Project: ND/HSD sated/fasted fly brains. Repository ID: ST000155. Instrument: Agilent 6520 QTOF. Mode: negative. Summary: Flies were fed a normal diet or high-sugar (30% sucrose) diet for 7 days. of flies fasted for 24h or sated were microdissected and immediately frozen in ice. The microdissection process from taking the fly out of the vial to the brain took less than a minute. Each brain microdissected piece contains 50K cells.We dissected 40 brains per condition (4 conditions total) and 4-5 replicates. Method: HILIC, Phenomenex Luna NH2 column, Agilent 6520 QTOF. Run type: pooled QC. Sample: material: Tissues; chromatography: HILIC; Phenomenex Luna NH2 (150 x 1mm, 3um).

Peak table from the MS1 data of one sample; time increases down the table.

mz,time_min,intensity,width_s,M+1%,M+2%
306.995,28.04,7.0e2,18,-,-
784.449,28.06,1.9e3,13,-,-
279.233,28.06,1.4e3,23,-,-
137.024,28.06,8.8e2,30,-,-
253.215,28.06,8.0e2,15,-,-
836.457,28.06,7.5e2,14,-,-
233.041,28.06,7.2e2,8,-,-
359.171,28.08,1.1e3,72,-,-
192.026,28.08,1.1e3,19,-,-
897.948,28.08,9.7e2,19,-,-
239.871,28.08,9.6e2,41,-,-
173.112,28.08,8.3e2,5,-,-
347.056,28.08,8.1e2,8,-,-
798.459,28.09,2.1e3,26,-,-
712.481,28.09,1.4e3,32,-,-
291.030,28.09,1.4e3,74,-,-
271.155,28.09,1.2e3,16,-,-
365.164,28.09,9.8e2,6,-,-
181.019,28.09,7.1e2,5,-,-
249.072,28.11,1.3e3,24,-,-
563.290,28.11,1.3e3,36,42,-
849.453,28.11,9.5e2,13,83,-
388.822,28.11,8.5e2,9,-,-
229.012,28.13,1.4e3,24,-,-
130.055,28.13,8.6e2,19,-,-
836.446,28.13,8.0e2,13,88,-
195.032,28.14,1.4e3,13,-,-
193.050,28.14,1.4e3,54,-,-
403.558,28.14,1.1e3,11,-,-
493.282,28.14,1.1e3,15,-,-
236.907,28.14,1.0e3,20,-,-
340.940,28.14,9.5e2,10,-,-
275.103,28.14,9.1e2,20,-,-
348.906,28.16,2.3e3,67,-,-
176.895,28.16,2.3e3,98,-,-
549.272,28.16,8.9e2,27,-,-
256.235,28.16,8.6e2,32,-,-
392.855,28.16,8.1e2,9,-,-
897.442,28.16,8.1e2,24,-,-
547.280,28.16,7.0e2,9,-,-
318.881,28.16,6.9e2,8,-,-
558.064,28.18,1.2e3,77,-,-
227.200,28.18,1.1e3,40,-,-
171.005,28.18,7.5e2,15,-,-
260.916,28.18,7.4e2,16,-,-
313.890,28.19,1.7e3,23,-,-
253.016,28.19,1.4e3,36,-,-
138.934,28.19,9.7e2,40,-,-
192.023,28.19,9.5e2,11,-,-
159.891,28.19,7.9e2,10,-,-
481.298,28.19,7.7e2,8,-,-
186.974,28.21,1.9e3,99,-,-
522.305,28.21,1.1e3,39,-,-
685.463,28.21,9.2e2,14,-,-
159.894,28.21,9.1e2,10,-,-
370.027,28.21,8.5e2,13,-,-
384.832,28.21,7.9e2,28,-,-
1002.922,28.23,1.7e3,46,-,-
378.045,28.23,1.6e3,13,-,-
414.879,28.23,1.4e3,47,-,-
235.914,28.23,1.2e3,95,-,-
225.150,28.23,1.2e3,30,-,-
497.175,28.23,9.1e2,10,-,-
335.064,28.23,8.1e2,23,-,-
168.971,28.23,7.0e2,21,-,-
406.897,28.23,7.0e2,9,-,-
585.322,28.24,1.0e3,16,-,-
210.971,28.24,9.5e2,9,-,-
244.953,28.24,9.4e2,39,-,-
345.008,28.24,8.1e2,16,-,-
284.045,28.26,2.2e3,18,-,-
132.936,28.26,1.6e3,92,-,-
285.165,28.26,9.5e2,67,-,-
373.860,28.26,8.1e2,21,-,-
236.990,28.28,1.3e3,20,-,-
265.044,28.28,1.1e3,7,-,-
120.037,28.28,8.4e2,49,-,-
331.899,28.28,8.2e2,13,-,-
531.269,28.28,8.2e2,12,-,-
347.129,28.28,7.5e2,6,-,-
353.864,28.28,7.4e2,8,-,-
143.071,28.29,1.8e3,92,-,-
359.167,28.29,1.3e3,16,-,-
116.963,28.29,1.1e3,15,-,-
332.898,28.29,9.9e2,15,-,-
175.948,28.29,8.6e2,19,-,-
430.840,28.29,7.8e2,16,-,-
313.893,28.31,1.8e3,48,-,-
199.169,28.31,1.6e3,50,-,-
486.856,28.31,1.0e3,68,-,-
185.119,28.31,1.0e3,56,-,-
1015.983,28.31,7.6e2,34,-,-
301.017,28.31,7.3e2,10,-,-
372.859,28.33,2.7e3,136,-,-
286.915,28.33,1.8e3,9,-,-
169.086,28.33,1.3e3,21,-,-
96.963,28.33,1.3e3,19,-,-
318.888,28.33,9.9e2,19,-,-
531.261,28.33,9.1e2,37,-,-
254.916,28.33,9.1e2,9,-,-
